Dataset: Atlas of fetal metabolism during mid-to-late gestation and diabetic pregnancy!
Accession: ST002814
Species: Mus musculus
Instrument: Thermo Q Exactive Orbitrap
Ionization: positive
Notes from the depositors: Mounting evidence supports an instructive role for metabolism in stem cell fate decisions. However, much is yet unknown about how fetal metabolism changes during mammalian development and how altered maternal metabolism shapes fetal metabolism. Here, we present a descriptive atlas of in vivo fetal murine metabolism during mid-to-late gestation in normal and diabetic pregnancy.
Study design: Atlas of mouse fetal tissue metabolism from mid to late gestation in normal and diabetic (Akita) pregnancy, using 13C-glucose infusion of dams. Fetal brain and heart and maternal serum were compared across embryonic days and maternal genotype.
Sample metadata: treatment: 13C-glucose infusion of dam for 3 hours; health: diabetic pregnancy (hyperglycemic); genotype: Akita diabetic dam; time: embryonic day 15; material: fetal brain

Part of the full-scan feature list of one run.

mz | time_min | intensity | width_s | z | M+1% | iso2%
273.9594 | 16.86 | 5.7e4 | 216 | - | - | -
212.1052 | 16.86 | 4.0e4 | 152 | - | - | -
297.9594 | 16.86 | 3.7e4 | 278 | - | - | -
240.0475 | 16.86 | 9.8e3 | 254 | - | - | -
226.1072 | 16.86 | 4.7e3 | 69 | - | - | -
419.8918 | 16.92 | 6.5e3 | 187 | - | - | -
299.9559 | 16.92 | 4.1e3 | 42 | - | - | -
212.0642 | 16.97 | 2.1e4 | 17 | - | - | -
334.9601 | 16.97 | 5.1e3 | 175 | - | - | -
375.9021 | 16.97 | 5.0e3 | 90 | - | - | -
174.0132 | 16.97 | 4.7e3 | 42 | - | - | -
257.1528 | 17.04 | 4.8e4 | 173 | - | - | -
180.0026 | 17.04 | 6.7e3 | 163 | - | - | -
572.8250 | 17.04 | 5.0e3 | 73 | - | - | -
251.9929 | 17.04 | 4.9e3 | 17 | - | - | -
268.1032 | 17.04 | 4.4e3 | 72 | - | - | -
223.9857 | 17.04 | 4.1e3 | 17 | - | - | -
154.0860 | 17.04 | 4.1e3 | 28 | - | - | -
476.8511 | 17.04 | 4.1e3 | 41 | - | - | -
110.0715 | 17.04 | 3.9e3 | 31 | - | - | -
143.0394 | 17.09 | 1.7e5 | 292 | - | - | -
212.0117 | 17.09 | 5.3e4 | 38 | - | - | -
418.8921 | 17.09 | 2.9e4 | 219 | - | - | -
173.0167 | 17.09 | 1.7e4 | 194 | - | - | -
300.9220 | 17.09 | 1.2e4 | 219 | - | - | -
538.8383 | 17.09 | 9.1e3 | 160 | - | - | -
536.8619 | 17.09 | 8.6e3 | 209 | - | - | -
102.0132 | 17.09 | 8.1e3 | 260 | - | - | -
335.1566 | 17.09 | 6.7e3 | 264 | - | - | -
437.8976 | 17.09 | 6.3e3 | 184 | - | - | -
222.9651 | 17.09 | 5.5e3 | 48 | - | - | -
104.0427 | 17.09 | 5.1e3 | 24 | - | - | -
160.1078 | 17.09 | 4.7e3 | 42 | - | - | -
205.1181 | 17.09 | 4.4e3 | 66 | - | - | -
274.9432 | 17.14 | 1.8e4 | 219 | - | - | -
162.0703 | 17.14 | 1.5e4 | 229 | - | - | -
199.9959 | 17.14 | 8.7e3 | 180 | - | - | -
356.0049 | 17.14 | 5.5e3 | 170 | - | - | -
215.0158 | 17.14 | 4.4e3 | 14 | - | - | -
161.0919 | 17.14 | 4.3e3 | 24 | - | - | -
288.1949 | 17.14 | 4.0e3 | 28 | - | - | -
360.9015 | 17.20 | 4.6e3 | 94 | - | - | -
261.9454 | 17.20 | 4.1e3 | 28 | - | - | -
171.9926 | 17.26 | 6.8e3 | 55 | - | - | -
118.0907 | 17.26 | 4.6e3 | 44 | - | - | -
275.9562 | 17.26 | 4.3e3 | 55 | - | - | -
104.0592 | 17.26 | 3.8e3 | 38 | - | - | -
450.0091 | 17.32 | 5.8e3 | 146 | - | - | -
253.1468 | 17.32 | 5.2e3 | 97 | - | - | -
167.0467 | 17.32 | 4.9e3 | 55 | - | - | -
230.1744 | 17.32 | 3.9e3 | 24 | - | - | -
212.0719 | 17.38 | 9.1e3 | 69 | - | - | -
321.9124 | 17.38 | 5.7e3 | 180 | - | - | -
220.1772 | 17.38 | 5.0e3 | 225 | - | - | -
144.1381 | 17.38 | 4.8e3 | 179 | - | - | -
174.1487 | 17.38 | 4.5e3 | 45 | - | - | -
185.1535 | 17.38 | 4.0e3 | 58 | - | - | -
116.0020 | 17.38 | 3.9e3 | 62 | - | - | -
212.1272 | 17.43 | 4.6e4 | 62 | - | - | -
212.0591 | 17.43 | 4.4e4 | 68 | - | - | -
374.9024 | 17.43 | 3.3e4 | 219 | - | - | -
212.0653 | 17.43 | 1.0e4 | 20 | - | - | -
384.9043 | 17.43 | 9.3e3 | 79 | - | - | -
118.0725 | 17.43 | 6.6e3 | 106 | - | - | -
299.3047 | 17.43 | 5.8e3 | 156 | - | - | -
136.0755 | 17.43 | 4.7e3 | 141 | - | - | -
226.1795 | 17.43 | 4.3e3 | 35 | - | - | -
284.2941 | 17.43 | 4.1e3 | 52 | - | - | -
180.9037 | 17.43 | 4.1e3 | 58 | - | - | -
203.9555 | 17.49 | 3.0e4 | 305 | - | - | -
195.9825 | 17.49 | 2.7e4 | 163 | - | - | -
340.9148 | 17.49 | 2.5e4 | 114 | - | - | -
438.8395 | 17.49 | 1.1e4 | 173 | - | - | -
196.9666 | 17.49 | 1.0e4 | 155 | - | - | -
218.8951 | 17.49 | 8.6e3 | 226 | - | - | -
178.9684 | 17.49 | 8.4e3 | 138 | - | - | -
440.8757 | 17.49 | 7.0e3 | 75 | - | - | -
222.9459 | 17.49 | 6.9e3 | 152 | - | - | -
359.9211 | 17.49 | 6.9e3 | 215 | - | - | -
156.1381 | 17.49 | 4.2e3 | 48 | - | - | -
219.9824 | 17.55 | 3.6e4 | 209 | - | - | -
126.0526 | 17.55 | 1.9e4 | 75 | - | - | -
136.9496 | 17.55 | 1.6e4 | 173 | - | - | -
422.8632 | 17.55 | 1.5e4 | 72 | - | - | -
215.9731 | 17.55 | 7.8e3 | 170 | - | - | -
331.1723 | 17.55 | 4.3e3 | 34 | - | - | -
161.0499 | 17.55 | 4.2e3 | 114 | - | - | -
153.0504 | 17.55 | 4.1e3 | 61 | - | - | -
300.2010 | 17.55 | 3.9e3 | 52 | - | - | -
121.9731 | 17.55 | 3.9e3 | 41 | - | - | -
150.0265 | 17.55 | 3.8e3 | 34 | - | - | -
212.0617 | 17.60 | 5.2e4 | 41 | - | - | -
212.1303 | 17.60 | 4.5e4 | 48 | - | - | -
212.0525 | 17.60 | 1.1e4 | 61 | - | - | -
144.0427 | 17.60 | 8.1e3 | 288 | - | - | -
240.9181 | 17.60 | 5.8e3 | 69 | - | - | -
522.8221 | 17.60 | 5.7e3 | 27 | - | - | -
296.9253 | 17.66 | 3.2e4 | 107 | - | - | -
95.0399 | 17.66 | 6.2e3 | 127 | - | - | -
196.1175 | 17.66 | 4.6e3 | 96 | - | - | -
198.9613 | 17.66 | 4.3e3 | 24 | - | - | -
200.9505 | 17.66 | 4.2e3 | 34 | - | - | -
256.0583 | 17.72 | 3.8e4 | 335 | - | - | -
162.9288 | 17.72 | 3.2e4 | 302 | - | - | -
458.8848 | 17.72 | 8.3e3 | 69 | - | - | -
462.8567 | 17.72 | 7.0e3 | 55 | - | - | -
221.0736 | 17.72 | 4.3e3 | 17 | - | - | -
212.1776 | 17.77 | 5.0e4 | 20 | - | - | -
120.9723 | 17.77 | 3.1e4 | 302 | - | - | -
378.8735 | 17.77 | 1.2e4 | 65 | - | - | -
146.9253 | 17.77 | 6.3e3 | 41 | - | - | -
138.0704 | 17.77 | 4.1e3 | 80 | - | - | -
91.0542 | 17.77 | 3.9e3 | 100 | - | - | -
202.9213 | 17.83 | 7.5e4 | 51 | - | - | -
186.9437 | 17.83 | 5.8e4 | 51 | 1 | 15 | 15
164.9298 | 17.83 | 3.5e4 | 58 | - | - | -
218.9482 | 17.83 | 2.9e4 | 55 | - | - | -
362.8968 | 17.83 | 2.1e4 | 48 | - | - | -
406.8864 | 17.83 | 1.8e4 | 45 | - | - | -
296.0507 | 17.83 | 1.6e4 | 68 | - | - | -
524.8561 | 17.83 | 1.3e4 | 37 | - | - | -
340.0404 | 17.83 | 1.2e4 | 48 | - | - | -
262.9374 | 17.83 | 1.0e4 | 51 | - | - | -
528.8280 | 17.83 | 1.0e4 | 34 | - | - | -
306.9277 | 17.83 | 9.5e3 | 55 | - | - | -
266.9141 | 17.83 | 7.6e3 | 48 | - | - | -
278.9272 | 17.83 | 6.6e3 | 51 | - | - | -
544.8029 | 17.83 | 6.2e3 | 31 | - | - | -
188.0269 | 17.83 | 6.0e3 | 20 | - | - | -
284.8665 | 17.83 | 4.6e3 | 27 | - | - | -
264.9330 | 17.83 | 4.3e3 | 31 | - | - | -
190.9570 | 17.83 | 4.2e3 | 17 | - | - | -
226.9360 | 17.89 | 4.6e4 | 41 | - | - | -
268.8926 | 17.89 | 4.5e4 | 41 | - | - | -
186.9116 | 17.89 | 1.6e4 | 47 | - | - | -
328.9092 | 17.89 | 1.1e4 | 37 | - | - | -
284.9194 | 17.89 | 1.1e4 | 34 | - | - | -
450.8497 | 17.89 | 8.0e3 | 17 | - | - | -
608.8381 | 17.89 | 7.5e3 | 24 | - | - | -
384.8789 | 17.89 | 7.3e3 | 31 | - | - | -
490.8686 | 17.89 | 7.2e3 | 24 | - | - | -
424.0222 | 17.89 | 6.9e3 | 34 | - | - | -
228.9336 | 17.89 | 6.2e3 | 34 | - | - | -
550.8105 | 17.89 | 5.9e3 | 37 | - | - | -
135.0803 | 17.89 | 4.7e3 | 34 | - | - | -
352.8747 | 17.89 | 4.6e3 | 14 | - | - | -
206.9430 | 17.94 | 3.6e4 | 51 | - | - | -
292.9074 | 17.94 | 3.5e4 | 27 | - | - | -
180.9637 | 17.94 | 2.8e4 | 44 | - | - | -
250.9324 | 17.94 | 2.5e4 | 51 | - | - | -
308.8850 | 17.94 | 2.2e4 | 30 | - | - | -
358.8788 | 17.94 | 2.0e4 | 30 | - | - | -
226.9038 | 17.94 | 1.6e4 | 27 | - | - | -
374.8562 | 17.94 | 1.4e4 | 30 | - | - | -
362.0221 | 17.94 | 1.2e4 | 44 | - | - | -
402.0146 | 17.94 | 1.1e4 | 27 | - | - | -
414.8486 | 17.94 | 1.1e4 | 27 | - | - | -
266.8963 | 17.94 | 9.7e3 | 24 | - | - | -
306.9012 | 17.94 | 7.4e3 | 14 | - | - | -
204.9224 | 17.94 | 6.1e3 | 31 | - | - | -
512.8509 | 17.94 | 5.8e3 | 14 | - | - | -
84.0449 | 17.94 | 4.8e3 | 118 | - | - | -
484.8941 | 18.00 | 4.1e4 | 41 | - | - | -
398.8717 | 18.00 | 1.7e4 | 24 | - | - | -
356.8963 | 18.00 | 1.7e4 | 34 | - | - | -
464.8433 | 18.00 | 1.5e4 | 20 | - | - | -
530.8140 | 18.00 | 7.9e3 | 17 | - | - | -
212.1208 | 18.00 | 7.5e3 | 58 | - | - | -
546.7913 | 18.00 | 7.2e3 | 17 | - | - | -
570.8066 | 18.00 | 6.0e3 | 27 | - | - | -
480.8191 | 18.00 | 5.8e3 | 14 | - | - | -
212.0905 | 18.06 | 5.8e4 | 27 | - | - | -
312.9063 | 18.06 | 2.2e4 | 34 | - | - | -
378.8783 | 18.06 | 1.8e4 | 31 | - | - | -
286.9275 | 18.06 | 9.9e3 | 34 | - | - | -
506.8494 | 18.06 | 7.4e3 | 30 | - | - | -
484.8414 | 18.06 | 6.8e3 | 27 | - | - | -
139.0292 | 18.06 | 6.6e3 | 148 | - | - | -
158.1649 | 18.11 | 1.5e5 | 68 | 1 | 9 | -
89.1077 | 18.11 | 1.0e5 | 332 | - | - | -
216.0660 | 18.11 | 1.7e4 | 75 | - | - | -
444.8496 | 18.11 | 1.2e4 | 34 | - | - | -
654.8275 | 18.17 | 6.6e4 | 27 | - | - | -
552.8094 | 18.17 | 2.4e4 | 31 | - | - | -
895.7838 | 18.17 | 2.2e4 | 21 | - | - | -
166.9747 | 18.17 | 1.2e4 | 92 | - | - | -
782.7744 | 18.17 | 1.2e4 | 24 | - | - | -
405.1985 | 18.17 | 1.1e4 | 329 | - | - | -
633.3477 | 18.17 | 1.0e4 | 17 | 2 | 123 | -
537.8727 | 18.17 | 9.7e3 | 21 | - | - | -
928.7555 | 18.17 | 9.2e3 | 17 | - | - | -
675.3383 | 18.17 | 9.0e3 | 17 | - | - | -
118.1204 | 18.17 | 8.5e3 | 336 | - | - | -
706.3380 | 18.17 | 7.8e3 | 17 | - | - | -
833.7813 | 18.17 | 6.5e3 | 14 | - | - | -
70.3157 | 18.17 | 5.1e3 | 14 | - | - | -
219.0984 | 18.17 | 5.0e3 | 41 | - | - | -
526.8819 | 18.22 | 1.5e5 | 31 | 1 | 8 | 4
632.8457 | 18.22 | 1.1e5 | 27 | 1 | 11 | -
716.8277 | 18.22 | 1.1e5 | 27 | 1 | 12 | -
